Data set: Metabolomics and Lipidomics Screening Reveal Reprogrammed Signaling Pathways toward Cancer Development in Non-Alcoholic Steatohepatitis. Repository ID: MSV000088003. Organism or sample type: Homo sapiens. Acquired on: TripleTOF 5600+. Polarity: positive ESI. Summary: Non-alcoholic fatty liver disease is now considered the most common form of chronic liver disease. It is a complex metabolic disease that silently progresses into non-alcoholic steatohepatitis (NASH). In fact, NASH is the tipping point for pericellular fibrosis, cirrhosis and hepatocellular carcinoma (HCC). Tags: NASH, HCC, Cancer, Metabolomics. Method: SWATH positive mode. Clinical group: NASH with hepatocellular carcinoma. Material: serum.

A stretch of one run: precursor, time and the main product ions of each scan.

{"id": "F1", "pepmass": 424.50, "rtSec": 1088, "peakList": {"395.296": 100, "413.306": 85, "279.236": 61, "410.311": 44, "396.302": 32, "414.306": 29, "407.344": 27, "177.126": 24, "367.302": 22, "409.269": 22}}

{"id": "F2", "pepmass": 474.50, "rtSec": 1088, "peakList": {"184.075": 100, "104.108": 85, "401.264": 47, "363.310": 45, "447.346": 40, "341.021": 39, "445.122": 39, "429.338": 32, "240.101": 29, "125.000": 27}}

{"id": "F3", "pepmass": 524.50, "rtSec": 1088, "peakList": {"522.357": 100, "184.074": 52, "504.347": 35, "104.108": 18, "505.350": 12, "185.078": 10, "518.304": 8, "445.294": 8, "510.358": 8, "339.292": 8}}

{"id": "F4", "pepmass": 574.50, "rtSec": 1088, "peakList": {"560.313": 100, "561.318": 52, "562.316": 29, "501.241": 29, "563.209": 12, "104.108": 12, "563.318": 8, "502.244": 8, "522.356": 7, "227.202": 5}}

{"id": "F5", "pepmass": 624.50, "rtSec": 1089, "peakList": {"610.188": 100, "560.316": 92, "616.462": 88, "611.182": 78, "612.186": 51, "621.362": 51, "355.073": 51, "616.180": 39, "227.204": 33, "617.467": 27}}

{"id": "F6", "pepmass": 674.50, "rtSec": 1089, "peakList": {"665.389": 100, "660.488": 58, "560.305": 40, "666.390": 37, "671.454": 25, "184.074": 23, "227.202": 18, "429.089": 16, "667.386": 16, "661.491": 15}}

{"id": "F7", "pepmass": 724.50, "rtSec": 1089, "peakList": {"709.409": 100, "704.553": 67, "703.575": 67, "184.074": 60, "560.310": 52, "710.412": 41, "711.420": 33, "701.555": 27, "715.477": 20, "561.310": 15}}

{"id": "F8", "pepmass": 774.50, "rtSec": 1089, "peakList": {"753.440": 100, "560.311": 79, "754.434": 60, "755.448": 25, "759.508": 22, "758.221": 21, "769.474": 18, "760.216": 16, "561.313": 16, "501.241": 16}}

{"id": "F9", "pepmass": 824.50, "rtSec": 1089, "peakList": {"560.311": 100, "820.564": 36, "561.310": 26, "804.578": 23, "822.570": 19, "562.316": 17, "814.491": 15, "817.487": 14, "805.573": 14, "544.325": 14}}

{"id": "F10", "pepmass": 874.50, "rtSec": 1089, "peakList": {"560.310": 100, "561.318": 37, "862.508": 27, "861.500": 23, "864.565": 19, "850.607": 16, "871.545": 15, "544.336": 14, "865.598": 14, "562.310": 14}}

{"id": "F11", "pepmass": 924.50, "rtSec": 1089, "peakList": {"905.527": 100, "560.314": 75, "906.529": 58, "561.316": 30, "908.532": 24, "544.332": 21, "907.524": 20, "627.542": 15, "922.256": 15, "914.527": 14}}

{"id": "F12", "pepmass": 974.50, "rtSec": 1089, "peakList": {"560.311": 100, "972.650": 34, "561.316": 32, "544.338": 22, "522.354": 19, "562.320": 16, "518.301": 16, "951.559": 16, "969.613": 13, "950.535": 12}}

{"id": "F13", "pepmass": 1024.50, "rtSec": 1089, "peakList": {"560.310": 100, "522.352": 20, "562.313": 18, "561.314": 18, "1001.694": 15, "1008.553": 15, "1003.572": 12, "1002.711": 11, "544.335": 10, "1003.698": 10}}

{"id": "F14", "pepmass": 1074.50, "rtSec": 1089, "peakList": {"560.309": 100, "561.312": 30, "1069.578": 17, "562.325": 17, "501.242": 16, "544.333": 15, "545.348": 13, "1065.694": 9, "1057.552": 8, "522.350": 6}}

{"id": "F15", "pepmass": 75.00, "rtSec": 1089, "peakList": {"59.050": 100, "69.044": 17, "53.002": 13, "60.052": 12, "61.026": 6, "53.038": 6, "72.081": 5, "51.025": 5, "60.078": 5, "58.064": 5}}

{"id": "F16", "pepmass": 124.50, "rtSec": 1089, "peakList": {"118.087": 100, "58.066": 57, "59.050": 50, "65.039": 29, "73.066": 27, "59.073": 25, "91.055": 23, "121.029": 20, "108.083": 15, "77.039": 15}}

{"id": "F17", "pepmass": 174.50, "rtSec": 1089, "peakList": {"158.155": 100, "149.026": 51, "135.045": 31, "73.066": 22, "159.158": 20, "133.066": 20, "163.122": 19, "159.079": 17, "135.098": 17, "107.085": 17}}

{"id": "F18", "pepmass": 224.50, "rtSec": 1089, "peakList": {"149.022": 100, "205.155": 95, "204.137": 43, "165.057": 25, "159.064": 25, "95.084": 24, "177.053": 22, "93.069": 22, "220.182": 20, "135.118": 20}}

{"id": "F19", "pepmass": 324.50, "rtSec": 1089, "peakList": {"304.297": 100, "147.080": 81, "316.280": 50, "106.086": 23, "317.114": 19, "305.297": 18, "255.232": 14, "312.325": 14, "291.246": 14, "88.076": 13}}

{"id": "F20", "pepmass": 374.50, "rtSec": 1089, "peakList": {"149.024": 100, "354.238": 89, "219.104": 54, "355.072": 43, "147.079": 30, "119.050": 30, "356.235": 29, "371.106": 27, "129.055": 24, "363.311": 23}}

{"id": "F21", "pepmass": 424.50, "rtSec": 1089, "peakList": {"395.294": 100, "413.301": 78, "410.299": 55, "279.231": 54, "396.298": 43, "407.334": 38, "177.126": 27, "401.312": 27, "411.308": 23, "185.119": 21}}

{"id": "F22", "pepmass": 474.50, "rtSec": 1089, "peakList": {"184.073": 100, "104.106": 79, "363.310": 52, "447.344": 43, "429.329": 35, "445.117": 33, "341.017": 32, "125.000": 29, "467.279": 29, "401.267": 29}}

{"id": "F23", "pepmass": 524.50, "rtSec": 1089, "peakList": {"522.356": 100, "184.074": 48, "504.347": 32, "104.106": 15, "505.352": 10, "185.078": 10, "510.358": 9, "445.291": 8, "339.293": 7, "518.304": 6}}

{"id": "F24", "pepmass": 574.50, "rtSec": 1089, "peakList": {"560.312": 100, "561.315": 58, "562.314": 33, "501.237": 31, "104.108": 16, "502.242": 11, "563.206": 11, "563.315": 8, "567.162": 7, "522.357": 7}}

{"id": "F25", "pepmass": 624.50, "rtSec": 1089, "peakList": {"616.463": 100, "610.186": 96, "560.311": 83, "621.365": 68, "355.070": 62, "611.184": 50, "612.182": 50, "616.178": 49, "617.461": 45, "227.201": 41}}

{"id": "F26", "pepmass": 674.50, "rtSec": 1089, "peakList": {"665.388": 100, "660.488": 66, "560.309": 39, "666.393": 37, "671.459": 32, "661.494": 24, "184.072": 24, "616.168": 19, "227.200": 19, "643.464": 17}}

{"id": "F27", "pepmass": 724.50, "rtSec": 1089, "peakList": {"709.413": 100, "703.577": 63, "560.311": 57, "184.073": 54, "710.410": 43, "704.508": 37, "701.556": 27, "705.520": 23, "704.572": 22, "715.481": 19}}

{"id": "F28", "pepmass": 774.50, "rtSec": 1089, "peakList": {"753.443": 100, "560.309": 72, "754.441": 52, "758.221": 25, "755.460": 24, "759.219": 22, "760.239": 21, "769.463": 17, "759.507": 17, "561.323": 15}}

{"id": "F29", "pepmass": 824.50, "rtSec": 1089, "peakList": {"560.310": 100, "820.569": 31, "803.563": 24, "561.312": 21, "802.580": 20, "814.495": 19, "817.467": 18, "804.551": 16, "821.564": 15, "544.342": 15}}

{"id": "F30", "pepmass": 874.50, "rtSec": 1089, "peakList": {"560.316": 100, "861.499": 45, "561.318": 28, "862.505": 26, "544.340": 19, "562.314": 16, "868.603": 15, "864.586": 15, "869.566": 13, "867.569": 13}}
